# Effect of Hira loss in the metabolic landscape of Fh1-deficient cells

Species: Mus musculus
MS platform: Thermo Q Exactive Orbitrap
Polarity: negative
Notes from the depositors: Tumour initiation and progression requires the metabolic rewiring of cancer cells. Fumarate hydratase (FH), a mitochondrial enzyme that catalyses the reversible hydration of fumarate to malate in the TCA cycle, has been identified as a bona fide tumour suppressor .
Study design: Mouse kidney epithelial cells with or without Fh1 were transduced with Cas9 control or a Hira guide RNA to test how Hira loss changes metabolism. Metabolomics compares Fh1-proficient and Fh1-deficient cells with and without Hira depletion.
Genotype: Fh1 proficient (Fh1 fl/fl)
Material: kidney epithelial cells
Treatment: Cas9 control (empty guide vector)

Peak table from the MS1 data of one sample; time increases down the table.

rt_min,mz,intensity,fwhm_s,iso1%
20.54,71.014,1.2e5,312,-
20.56,406.903,1.7e5,60,-
20.60,94.993,9.0e5,8,-
20.60,116.929,8.1e5,50,-
20.60,118.009,9.9e4,195,-
20.62,93.035,9.3e5,21,-
20.64,80.917,3.3e5,9,-
20.69,219.187,8.3e4,14,-
20.73,94.993,9.1e5,5,-
20.73,117.929,9.8e4,45,-
20.75,194.906,1.1e6,46,-
20.75,195.906,1.6e5,42,-
20.85,154.948,3.8e5,27,-
20.85,142.917,1.8e5,104,-
20.87,93.035,9.8e5,11,-
20.87,272.884,9.0e4,46,-
20.89,125.900,9.5e4,8,-
20.95,96.970,1.0e6,18,-
20.95,235.122,1.2e5,28,-
20.99,140.920,1.8e5,94,-
21.01,76.970,2.8e5,21,-
21.03,96.970,8.1e5,26,-
21.03,80.917,4.6e5,24,-
21.07,93.035,1.0e6,7,-
21.07,361.261,1.1e5,12,-
21.09,80.917,4.6e5,7,-
21.13,154.948,5.9e5,20,-
21.13,125.900,1.0e5,14,-
21.15,93.035,1.1e6,7,-
21.15,111.000,1.1e5,21,-
21.17,78.919,4.4e5,64,-
21.18,254.883,3.0e5,85,-
21.20,80.917,4.2e5,9,-
21.20,252.885,2.9e5,98,-
21.22,235.954,4.5e5,97,-
21.24,154.948,6.1e5,12,-
21.28,93.035,9.8e5,6,-
21.30,76.970,2.4e5,11,-
21.30,313.932,2.1e5,84,-
21.32,125.900,1.1e5,13,-
